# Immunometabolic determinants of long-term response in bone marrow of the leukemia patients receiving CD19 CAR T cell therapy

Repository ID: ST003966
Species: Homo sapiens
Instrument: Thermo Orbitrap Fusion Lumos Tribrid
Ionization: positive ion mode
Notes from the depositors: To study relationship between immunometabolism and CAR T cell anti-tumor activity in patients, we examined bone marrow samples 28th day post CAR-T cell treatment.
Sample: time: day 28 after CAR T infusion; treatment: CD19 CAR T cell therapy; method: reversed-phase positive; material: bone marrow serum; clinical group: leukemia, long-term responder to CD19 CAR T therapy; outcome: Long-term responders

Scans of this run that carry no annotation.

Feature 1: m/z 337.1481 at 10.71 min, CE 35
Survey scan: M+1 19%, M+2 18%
'51.902': 35
'57.070': 67
'69.070': 45
'73.094': 34
'81.070': 36
'83.085': 46
'89.059': 56
'95.085': 53
'109.101': 57
'123.080': 51
'132.995': 67
'135.116': 38
'135.986': 33
'142.980': 65
'144.996': 56
'151.096': 39
'156.995': 65
'159.011': 100
'166.991': 46
'168.995': 44
'171.011': 58
'172.990': 38
'176.985': 55
'187.006': 47
'191.001': 76
'227.036': 58
'281.084': 40
'326.046': 41

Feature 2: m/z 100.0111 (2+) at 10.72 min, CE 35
'42.034': 23
'43.018': 79
'44.013': 4
'44.049': 8
'55.054': 46
'56.049': 4
'58.065': 5
'59.060': 100
'60.044': 91
'72.080': 21
'83.085': 5

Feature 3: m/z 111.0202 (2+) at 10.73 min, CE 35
'42.034': 45
'58.932': 5
'75.935': 17
'88.503': 93
'91.006': 5
'93.946': 4
'97.508': 37
'100.011': 94
'116.962': 100
'134.972': 52
'157.988': 32

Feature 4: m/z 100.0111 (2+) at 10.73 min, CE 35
'42.034': 26
'43.018': 71
'44.013': 4
'44.049': 10
'55.054': 35
'58.065': 5
'59.060': 100
'60.044': 82
'70.065': 4
'72.080': 16
'149.602': 6
'149.613': 10
'149.623': 7
'149.632': 4

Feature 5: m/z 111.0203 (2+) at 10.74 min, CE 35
'42.034': 34
'75.935': 17
'88.503': 100
'97.508': 24
'100.011': 49
'116.962': 83
'134.972': 20
'157.988': 9

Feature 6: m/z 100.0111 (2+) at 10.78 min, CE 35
'41.038': 6
'42.034': 8
'43.018': 47
'44.013': 5
'44.049': 25
'55.018': 5
'55.054': 100
'56.049': 6
'57.057': 9
'58.029': 6
'58.065': 11
'59.031': 4
'70.065': 10
'72.044': 6
'72.080': 49
'75.026': 5
'77.041': 12
'83.085': 12
'178.285': 17
'178.294': 8

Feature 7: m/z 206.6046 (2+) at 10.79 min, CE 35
'98.961': 8
'115.964': 100
'116.972': 15
'133.974': 6
'156.990': 5
'165.991': 15
'184.001': 5

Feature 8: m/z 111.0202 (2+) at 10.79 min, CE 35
'42.034': 41
'58.932': 4
'75.935': 18
'88.503': 90
'93.946': 5
'97.508': 35
'100.011': 92
'116.962': 100
'134.972': 54
'157.988': 32

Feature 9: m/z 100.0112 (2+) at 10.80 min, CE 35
'42.034': 25
'43.018': 81
'44.013': 6
'44.049': 10
'55.054': 47
'56.049': 5
'58.065': 4
'59.060': 100
'60.044': 79
'72.080': 26
'83.085': 5

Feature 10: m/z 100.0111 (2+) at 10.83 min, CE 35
'42.034': 24
'43.018': 71
'44.013': 4
'44.049': 9
'55.054': 48
'56.049': 4
'58.065': 4
'59.060': 100
'60.044': 78
'72.080': 21
'77.041': 4
'178.285': 9

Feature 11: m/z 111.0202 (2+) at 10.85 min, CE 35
'42.034': 40
'58.932': 4
'75.935': 16
'88.503': 82
'93.946': 4
'97.508': 34
'100.011': 95
'116.962': 100
'134.972': 51
'157.988': 32

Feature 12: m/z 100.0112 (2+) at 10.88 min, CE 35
'41.026': 4
'41.038': 4
'42.034': 22
'43.018': 33
'44.013': 5
'44.021': 5
'44.049': 25
'53.038': 5
'55.054': 100
'56.049': 8
'57.057': 7
'58.029': 7
'58.052': 15
'58.065': 10
'70.065': 8
'72.044': 5
'72.068': 13
'72.080': 41
'75.026': 4
'77.041': 7
'82.065': 7
'83.085': 10
'178.289': 22

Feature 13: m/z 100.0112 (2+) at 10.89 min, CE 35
'42.034': 26
'43.018': 71
'44.049': 10
'55.054': 50
'57.057': 5
'58.065': 4
'59.060': 100
'60.044': 83
'70.065': 6
'72.080': 25
'83.085': 5
'178.288': 13

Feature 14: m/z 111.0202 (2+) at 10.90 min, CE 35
'42.034': 32
'75.935': 15
'88.503': 100
'97.508': 22
'100.011': 50
'116.962': 79
'134.972': 19
'157.988': 9

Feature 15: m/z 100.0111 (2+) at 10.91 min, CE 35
'42.034': 24
'43.018': 60
'44.013': 4
'44.049': 10
'55.054': 39
'59.060': 100
'60.044': 48
'70.065': 4
'72.080': 19
'178.289': 10

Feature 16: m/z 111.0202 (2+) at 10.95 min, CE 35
'42.034': 40
'58.932': 5
'75.935': 18
'79.498': 4
'88.503': 92
'93.946': 5
'97.508': 34
'100.011': 93
'116.962': 100
'134.972': 51
'157.988': 31

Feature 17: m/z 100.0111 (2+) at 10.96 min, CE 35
'42.034': 13
'43.018': 23
'44.013': 4
'44.049': 21
'53.038': 5
'55.054': 100
'56.049': 11
'57.057': 8
'58.052': 6
'58.065': 11
'70.065': 9
'72.044': 6
'72.068': 7
'72.080': 46
'77.041': 6
'82.065': 6
'83.085': 12
'178.287': 5

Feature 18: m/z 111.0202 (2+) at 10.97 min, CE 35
'42.034': 34
'58.932': 4
'75.935': 14
'88.503': 100
'97.508': 24
'100.011': 53
'116.962': 82
'134.972': 20
'157.988': 9

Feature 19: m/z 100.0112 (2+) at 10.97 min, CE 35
'42.034': 22
'43.018': 54
'44.049': 10
'55.054': 42
'58.065': 5
'59.060': 100
'60.044': 53
'70.065': 4
'72.080': 22
'83.085': 5

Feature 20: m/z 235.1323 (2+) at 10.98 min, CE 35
'86.096': 100

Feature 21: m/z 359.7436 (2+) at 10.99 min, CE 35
'69.070': 18
'71.085': 57
'81.070': 49
'83.085': 33
'85.101': 37
'95.085': 86
'97.064': 16
'97.101': 15
'109.101': 48
'123.116': 18
'166.984': 17
'167.982': 51
'208.995': 28
'239.237': 24
'240.129': 51
'240.628': 47
'241.021': 58
'241.128': 25
'242.019': 100
'243.017': 22
'313.273': 15
'332.175': 23
'359.744': 16
'405.214': 31
'406.212': 90
'407.213': 29
'462.238': 26
'480.249': 20

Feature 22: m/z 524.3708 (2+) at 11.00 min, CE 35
'86.096': 10
'104.107': 71
'184.073': 100
'359.244': 7
'359.743': 7
'506.359': 11
'524.370': 98

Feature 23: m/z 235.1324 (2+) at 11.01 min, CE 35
'58.065': 14
'60.462': 12
'61.250': 13
'70.403': 14
'73.996': 14
'82.722': 11
'86.096': 100
'87.100': 55
'88.954': 12
'98.243': 16
'104.789': 15
'105.489': 13
'128.008': 14
'135.967': 15
'150.989': 51
'166.984': 60
'167.982': 28
'178.291': 97
'183.961': 14
'190.999': 28
'194.979': 23
'196.141': 13
'218.154': 20
'346.685': 14
'368.808': 12

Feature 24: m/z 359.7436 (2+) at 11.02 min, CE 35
'68.233': 12
'81.070': 29
'85.101': 11
'87.429': 12
'95.085': 47
'97.064': 35
'99.044': 35
'109.065': 18
'109.101': 21
'113.060': 18
'115.075': 16
'121.101': 17
'123.080': 36
'123.117': 17
'137.096': 11
'137.822': 11
'139.075': 17
'167.982': 24
'178.288': 100
'180.872': 12
'183.102': 16
'235.613': 11
'240.628': 29
'242.019': 28
'406.212': 26
'462.236': 15
'480.245': 16
'576.504': 14

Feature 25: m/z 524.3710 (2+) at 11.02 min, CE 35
'86.096': 11
'104.107': 70
'184.073': 100
'185.077': 5
'506.359': 9
'524.370': 84

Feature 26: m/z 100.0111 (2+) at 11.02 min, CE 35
'42.034': 6
'43.018': 32
'44.021': 4
'44.049': 20
'55.054': 100
'57.057': 6
'58.029': 5
'58.065': 9
'70.065': 8
'72.044': 4
'72.080': 48
'77.041': 6
'83.085': 11

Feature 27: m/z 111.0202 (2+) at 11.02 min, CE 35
'42.034': 33
'75.935': 14
'88.503': 100
'97.508': 23
'100.011': 49
'116.962': 76
'134.972': 19
'157.988': 9

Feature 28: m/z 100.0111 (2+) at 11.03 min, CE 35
'42.034': 21
'43.018': 42
'44.049': 8
'55.054': 35
'58.052': 5
'59.060': 100
'60.044': 41
'72.068': 6
'72.080': 16

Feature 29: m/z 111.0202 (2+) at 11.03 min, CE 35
'42.034': 38
'58.932': 5
'75.935': 18
'88.503': 100
'89.005': 5
'97.508': 30
'100.011': 56
'116.962': 91
'134.972': 22
'157.988': 10

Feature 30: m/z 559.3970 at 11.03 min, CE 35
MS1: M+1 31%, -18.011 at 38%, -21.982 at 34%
'81.024': 3
'81.070': 4
'83.085': 3
'85.088': 3
'89.060': 3
'93.069': 3
'95.085': 6
'97.065': 5
'99.044': 3
'101.059': 3
'109.064': 3
'109.101': 6
'111.044': 3
'111.080': 3
'121.101': 3
'123.080': 6
'125.096': 4
'131.069': 4
'133.981': 3
'135.000': 3
'224.071': 3
'281.172': 6
'296.942': 3
'540.316': 3
'559.395': 100

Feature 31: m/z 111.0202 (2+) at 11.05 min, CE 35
'42.034': 34
'58.932': 5
'75.935': 20
'88.503': 100
'97.508': 25
'100.011': 49
'116.962': 83
'134.972': 19
'157.988': 10
'178.289': 5

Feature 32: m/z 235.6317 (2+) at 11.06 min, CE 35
'86.096': 100
'87.099': 5
'150.990': 6
'166.984': 8
'178.290': 5
'190.998': 4
'194.979': 7

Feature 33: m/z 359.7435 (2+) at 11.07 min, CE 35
'69.412': 32
'69.859': 34
'71.085': 40
'75.947': 34
'81.004': 41
'83.085': 41
'95.085': 84
'96.426': 33
'97.064': 70
'99.044': 40
'109.065': 44
'109.101': 100
'111.044': 48
'113.503': 42
'115.075': 80
'116.633': 35
'121.101': 38
'123.080': 56
'123.116': 46
'132.260': 38
'158.196': 37
'159.759': 44
'167.982': 47
'178.285': 68
'292.910': 36
'406.212': 78
'434.224': 36
'584.248': 37

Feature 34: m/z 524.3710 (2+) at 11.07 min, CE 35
'81.070': 8
'83.085': 8
'85.101': 7
'86.096': 8
'95.085': 18
'104.107': 60
'109.101': 10
'184.073': 84
'239.237': 15
'241.022': 6
'313.274': 57
'332.175': 13
'359.244': 33
'359.744': 28
'379.757': 8
'380.257': 7
'387.204': 8
'388.202': 13
'405.214': 20
'406.212': 31
'461.240': 7
'462.239': 10
'479.251': 10
'480.249': 11
'506.360': 12
'524.370': 100
'700.466': 6
'718.478': 8

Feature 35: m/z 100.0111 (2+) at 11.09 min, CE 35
'42.034': 10
'43.018': 29
'44.049': 20
'53.038': 5
'55.054': 100
'56.049': 7
'57.044': 5
'57.057': 7
'58.065': 10
'70.065': 10
'72.044': 5
'72.080': 45
'83.085': 9
'85.088': 4
'178.287': 21

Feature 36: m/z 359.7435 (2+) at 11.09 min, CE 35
'88.891': 31
'104.493': 30
'109.101': 39
'110.364': 32
'123.080': 47
'135.752': 34
'176.117': 34
'178.288': 100
'314.554': 32
'450.092': 39
'537.341': 33
'584.175': 33
'584.405': 32
'636.484': 35

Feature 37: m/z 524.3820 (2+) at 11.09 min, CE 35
'81.070': 18
'83.085': 14
'85.101': 11
'95.085': 31
'97.101': 9
'104.107': 41
'109.101': 17
'184.073': 59
'239.237': 24
'241.021': 13
'313.273': 100
'332.175': 19
'350.186': 14
'359.244': 43
'359.743': 29
'379.757': 26
'380.257': 20
'387.203': 10
'388.201': 21
'405.214': 28
'406.212': 53
'447.238': 10
'461.240': 10
'462.238': 13
'479.250': 18
'480.249': 19
'700.466': 16
'718.478': 19

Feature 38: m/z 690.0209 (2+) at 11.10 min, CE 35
'95.085': 12
'109.101': 8
'239.237': 21
'313.273': 100
'314.165': 8
'314.277': 15
'331.284': 17
'332.175': 12
'359.244': 75
'359.744': 78
'360.243': 42
'379.757': 10
'380.257': 8
'387.203': 9
'388.202': 16
'405.214': 19
'406.212': 33
'407.213': 9
'462.238': 11
'479.250': 12
'480.249': 11
'524.381': 8
'524.882': 8
'649.391': 8
'700.467': 15
'717.479': 14
'718.478': 44
'719.479': 15

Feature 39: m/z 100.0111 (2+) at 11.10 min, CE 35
'42.034': 28
'43.018': 51
'44.013': 4
'44.049': 12
'55.054': 48
'56.049': 5
'59.060': 100
'60.044': 58
'72.068': 4
'72.080': 18
'178.282': 4
'178.292': 9

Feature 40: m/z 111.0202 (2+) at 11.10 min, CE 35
'42.034': 44
'58.932': 5
'75.935': 18
'88.503': 84
'93.946': 5
'97.508': 36
'100.011': 98
'116.962': 100
'134.972': 50
'157.988': 31
'178.290': 4

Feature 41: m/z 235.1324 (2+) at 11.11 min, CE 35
'86.096': 100
'178.288': 11
'190.998': 8
'193.994': 4

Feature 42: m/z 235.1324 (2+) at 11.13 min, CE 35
'63.626': 20
'64.265': 21
'86.096': 100
'87.099': 82
'97.817': 21
'100.636': 24
'103.680': 21
'149.095': 25
'150.990': 69
'151.988': 23
'166.985': 85
'178.285': 45
'178.294': 31
'190.998': 64
'194.979': 35
'196.333': 21
'197.177': 23
'212.224': 21
'222.549': 23
'300.598': 21
'355.914': 28
'378.112': 23

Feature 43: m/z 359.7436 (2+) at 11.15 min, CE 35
'69.070': 22
'95.085': 58
'97.064': 85
'99.044': 70
'101.059': 35
'109.065': 22
'109.101': 36
'111.080': 26
'113.060': 34
'115.075': 47
'121.101': 40
'123.080': 70
'123.116': 23
'137.096': 25
'149.586': 26
'149.595': 41
'149.605': 76
'149.615': 100
'149.625': 75
'149.635': 39
'149.644': 20
'149.652': 23
'169.086': 48
'178.291': 22
'183.101': 21
'297.169': 23
'325.201': 28
'343.175': 26

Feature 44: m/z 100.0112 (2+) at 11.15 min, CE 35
'42.034': 6
'43.018': 18
'44.049': 18
'55.054': 100
'56.049': 5
'57.057': 7
'58.028': 4
'58.065': 11
'70.065': 8
'72.080': 46
'83.085': 9

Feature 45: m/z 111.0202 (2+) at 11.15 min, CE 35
'42.034': 34
'58.932': 4
'75.935': 16
'88.503': 100
'97.508': 27
'100.011': 54
'116.962': 85
'134.972': 22
'157.988': 10

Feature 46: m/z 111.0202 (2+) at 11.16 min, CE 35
'42.034': 40
'58.932': 5
'75.935': 17
'88.503': 89
'89.005': 4
'91.005': 5
'93.946': 6
'97.508': 32
'100.011': 88
'100.513': 6
'116.962': 100
'134.972': 51
'157.988': 31

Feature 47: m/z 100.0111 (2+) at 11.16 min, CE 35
'42.034': 21
'43.018': 51
'44.049': 10
'55.054': 52
'58.065': 5
'59.060': 100
'60.044': 38
'70.065': 4
'72.080': 26
'178.286': 9

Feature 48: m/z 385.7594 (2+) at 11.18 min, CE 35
'81.070': 26
'83.085': 33
'95.085': 39
'97.064': 19
'97.101': 18
'107.085': 16
'109.101': 33
'121.101': 37
'123.080': 21
'123.116': 15
'135.117': 27
'149.132': 19
'175.987': 19
'186.008': 15
'190.003': 23
'247.242': 20
'265.252': 46
'270.102': 26
'288.113': 21
'339.289': 39
'340.180': 58
'341.183': 16
'344.139': 37
'345.140': 14
'358.191': 30
'413.218': 15
'414.217': 100
'415.219': 21

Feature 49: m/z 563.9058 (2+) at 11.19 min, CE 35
'83.085': 12
'95.085': 21
'97.064': 8
'97.101': 10
'109.101': 14
'121.101': 17
'123.080': 7
'135.116': 13
'149.132': 11
'178.289': 19
'237.113': 7
'245.032': 9
'247.242': 21
'265.252': 50
'339.250': 57
'339.288': 50
'340.180': 34
'340.253': 12
'357.299': 14
'358.191': 16
'381.207': 7
'385.259': 26
'385.760': 25
'386.258': 19
'405.772': 8
'413.219': 44
'414.217': 100
'415.217': 24

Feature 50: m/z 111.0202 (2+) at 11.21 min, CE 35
'42.034': 44
'58.932': 6
'75.935': 19
'88.503': 80
'93.946': 5
'97.508': 34
'100.011': 88
'116.962': 100
'134.972': 51
'157.988': 33

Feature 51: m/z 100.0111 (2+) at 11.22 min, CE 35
'42.034': 6
'43.018': 16
'44.049': 24
'53.038': 4
'55.054': 100
'56.049': 5
'57.057': 8
'58.065': 10
'70.065': 9
'72.080': 50
'77.041': 5
'83.085': 11
